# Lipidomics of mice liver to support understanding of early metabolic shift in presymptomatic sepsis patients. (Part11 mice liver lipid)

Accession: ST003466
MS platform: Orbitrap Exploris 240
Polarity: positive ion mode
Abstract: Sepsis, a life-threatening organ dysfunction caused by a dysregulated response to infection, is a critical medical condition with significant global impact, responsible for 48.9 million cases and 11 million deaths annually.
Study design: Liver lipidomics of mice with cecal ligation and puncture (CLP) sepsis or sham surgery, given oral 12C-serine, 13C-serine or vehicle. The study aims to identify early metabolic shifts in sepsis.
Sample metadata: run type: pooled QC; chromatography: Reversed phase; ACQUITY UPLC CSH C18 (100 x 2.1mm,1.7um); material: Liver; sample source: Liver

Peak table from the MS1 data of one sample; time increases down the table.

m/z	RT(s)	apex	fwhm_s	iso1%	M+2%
752.558	796	6.9e5	14	-	-
821.480	796	6.7e5	9	-	-
816.349	796	6.6e5	5	-	-
839.619	796	6.2e5	13	-	-
660.556	796	5.7e5	4	-	-
665.513	796	5.7e5	3	-	-
821.726	796	5.5e5	7	-	-
816.099	796	5.4e5	12	86	-
745.215	796	5.4e5	6	-	-
915.679	796	5.3e5	7	-	-
828.607	796	5.1e5	10	-	-
788.832	796	4.9e5	4	-	-
828.984	796	4.4e5	6	-	-
1125.831	796	4.2e5	12	-	-
746.993	796	4.2e5	4	-	-
776.196	796	4.1e5	5	-	-
751.666	796	4.0e5	7	-	-
852.500	796	4.0e5	7	-	-
790.582	797	1.1e6	7	-	-
830.651	797	9.5e5	3	41	-
756.559	797	9.0e5	12	-	-
751.777	797	6.9e5	7	-	-
751.555	797	6.8e5	12	-	-
797.964	797	6.7e5	8	-	-
808.666	797	6.6e5	4	-	-
756.670	797	6.0e5	5	-	-
859.629	797	5.7e5	9	-	-
766.410	797	5.7e5	8	-	-
808.969	797	5.6e5	8	-	-
739.548	797	5.6e5	18	-	-
863.633	797	5.4e5	11	-	-
724.534	797	5.4e5	5	-	-
777.828	797	5.3e5	3	-	-
761.672	797	5.2e5	3	-	-
807.217	797	5.1e5	5	-	-
748.441	797	5.1e5	8	-	-
834.486	797	5.1e5	7	-	-
818.564	797	5.0e5	3	-	-
792.087	797	4.8e5	9	-	-
836.241	797	4.8e5	6	-	-
768.010	797	4.8e5	7	-	-
755.221	797	4.8e5	7	-	-
870.637	797	4.7e5	7	-	-
797.140	797	4.5e5	5	-	-
767.897	797	4.5e5	7	-	-
845.120	797	4.2e5	5	-	-
766.452	797	4.0e5	6	-	-
839.866	797	4.0e5	5	-	-
784.245	797	3.9e5	6	-	-
765.438	797	3.8e5	8	-	-
779.355	797	3.6e5	4	-	-
769.233	797	3.6e5	6	-	-
828.861	797	3.5e5	7	-	-
763.317	797	3.3e5	5	-	-
921.675	797	3.1e5	5	-	-
452.395	797	3.0e5	7	-	-
777.573	797	1.0e6	11	-	-
774.568	797	9.1e5	11	-	-
819.723	797	7.8e5	8	-	-
843.497	797	7.8e5	6	-	-
774.458	797	7.2e5	4	-	-
821.605	797	6.6e5	10	78	-
769.346	797	6.6e5	7	-	-
815.976	797	6.4e5	7	-	-
803.467	797	6.1e5	14	-	-
777.695	797	6.1e5	9	-	-
825.105	797	6.0e5	8	-	-
927.689	797	6.0e5	13	-	-
790.467	797	5.8e5	9	-	-
741.550	797	5.8e5	7	-	-
857.636	797	5.7e5	10	-	-
817.978	797	5.6e5	7	-	-
823.355	797	5.4e5	10	-	-
794.210	797	5.2e5	7	-	-
775.255	797	5.1e5	3	-	-
763.228	797	5.0e5	6	-	-
812.348	797	5.0e5	9	59	-
808.845	797	4.9e5	8	-	-
792.250	797	4.8e5	6	-	-
785.797	797	4.8e5	6	-	-
805.215	797	4.7e5	8	-	-
796.920	797	4.7e5	6	-	-
843.371	797	4.4e5	6	-	-
832.490	797	4.3e5	10	-	-
841.743	797	4.2e5	3	-	-
786.579	797	4.2e5	14	-	-
803.341	797	4.0e5	5	-	-
916.086	797	3.8e5	5	-	-
795.837	797	3.8e5	7	-	-
854.626	797	2.8e5	5	-	-
927.892	797	2.6e5	8	-	-
759.563	798	1.2e6	12	-	-
693.543	798	1.1e6	4	-	-
777.460	798	7.8e5	7	-	-
830.607	798	6.9e5	7	-	-
806.599	798	6.8e5	9	-	-
764.675	798	6.8e5	5	-	-
776.617	798	6.7e5	5	-	-
812.471	798	6.7e5	9	-	-
805.264	798	6.2e5	6	-	-
814.222	798	6.2e5	8	-	-
746.661	798	5.9e5	5	-	-
799.465	798	5.9e5	5	-	-
832.364	798	5.6e5	6	-	-
776.081	798	5.6e5	7	-	-
817.853	798	5.6e5	8	-	-
845.244	798	5.3e5	5	-	-
800.145	798	5.3e5	5	-	-
835.866	798	4.9e5	5	-	-
796.212	798	4.6e5	5	-	-
865.259	798	4.6e5	4	-	-
939.301	798	4.5e5	6	-	-
786.830	798	4.3e5	9	-	-
853.677	798	4.3e5	3	-	-
837.865	798	4.1e5	6	-	-
786.704	798	3.7e5	7	-	-
740.324	798	3.5e5	5	-	-
911.239	798	3.4e5	5	-	-
841.613	798	3.4e5	5	-	-
830.986	798	2.9e5	5	-	-
688.588	799	8.8e5	4	-	-
795.256	799	8.6e5	3	90	-
761.559	799	8.4e5	7	-	-
787.133	799	7.0e5	4	-	-
787.079	799	6.8e5	14	72	-
766.120	799	6.5e5	7	-	-
827.608	799	6.4e5	14	-	-
834.116	799	6.1e5	10	-	-
776.014	799	6.0e5	5	-	-
779.455	799	5.5e5	9	-	-
825.231	799	5.3e5	10	-	-
804.634	799	5.3e5	3	-	-
782.242	799	5.1e5	5	112	-
1169.366	799	4.9e5	11	-	-
885.673	799	4.8e5	5	-	-
792.136	799	4.5e5	5	-	-
837.739	799	4.5e5	10	-	-
788.692	799	4.4e5	8	-	-
834.237	799	4.4e5	7	-	-
834.365	799	4.3e5	8	-	-
856.129	799	4.3e5	5	-	-
821.230	799	4.2e5	7	-	-
749.998	799	3.8e5	6	-	-
801.921	799	3.7e5	5	-	-
844.995	799	3.6e5	3	-	-
848.997	799	3.6e5	4	-	-
798.696	799	3.4e5	5	-	-
787.468	799	3.3e5	6	-	-
816.224	799	3.3e5	6	-	-
881.262	799	2.8e5	7	-	-
824.984	799	2.8e5	5	150	-
805.679	799	1.7e6	4	42	-
819.605	799	1.1e6	5	-	-
785.581	799	9.1e5	6	-	-
676.530	799	8.8e5	4	45	-
766.236	799	8.8e5	8	-	-
771.013	799	7.8e5	5	-	-
801.467	799	7.6e5	7	-	-
779.130	799	7.4e5	5	-	-
826.858	799	7.3e5	7	-	-
764.570	799	7.3e5	18	-	-
783.910	799	6.9e5	10	-	-
782.355	799	6.8e5	6	-	-
775.573	799	6.3e5	7	95	-
805.037	799	6.3e5	5	-	-
771.124	799	6.2e5	5	-	-
788.578	799	5.9e5	14	102	-
784.022	799	5.8e5	5	-	-
774.126	799	5.5e5	6	-	-
823.105	799	5.4e5	9	-	-
814.100	799	5.3e5	10	-	-
801.341	799	5.3e5	7	-	-
756.338	799	5.2e5	8	-	-
764.453	799	5.2e5	5	-	-
763.007	799	5.1e5	4	-	-
785.915	799	5.0e5	5	-	-
852.377	799	4.9e5	5	-	-
848.655	799	4.9e5	4	60	-
841.495	799	4.8e5	6	-	-
777.354	799	4.7e5	5	98	-
744.883	799	4.7e5	5	-	-
813.975	799	4.7e5	8	-	-
772.456	799	4.7e5	8	119	-
787.024	799	4.6e5	4	132	-
879.647	799	4.6e5	5	-	-
740.216	799	4.5e5	7	-	-
756.226	799	4.2e5	10	-	-
854.252	799	4.0e5	5	-	-
847.124	799	4.0e5	8	-	-
774.072	799	3.9e5	5	-	-
770.569	799	3.9e5	8	121	-
776.127	799	3.7e5	4	-	-
1183.874	799	3.7e5	9	-	-
927.488	799	3.4e5	8	-	-
835.989	799	3.3e5	5	-	-
1140.342	799	3.2e5	7	-	-
770.319	799	3.1e5	7	-	-
681.484	800	1.2e6	16	42	-
805.096	800	7.6e5	9	-	-
769.457	800	6.5e5	3	-	-
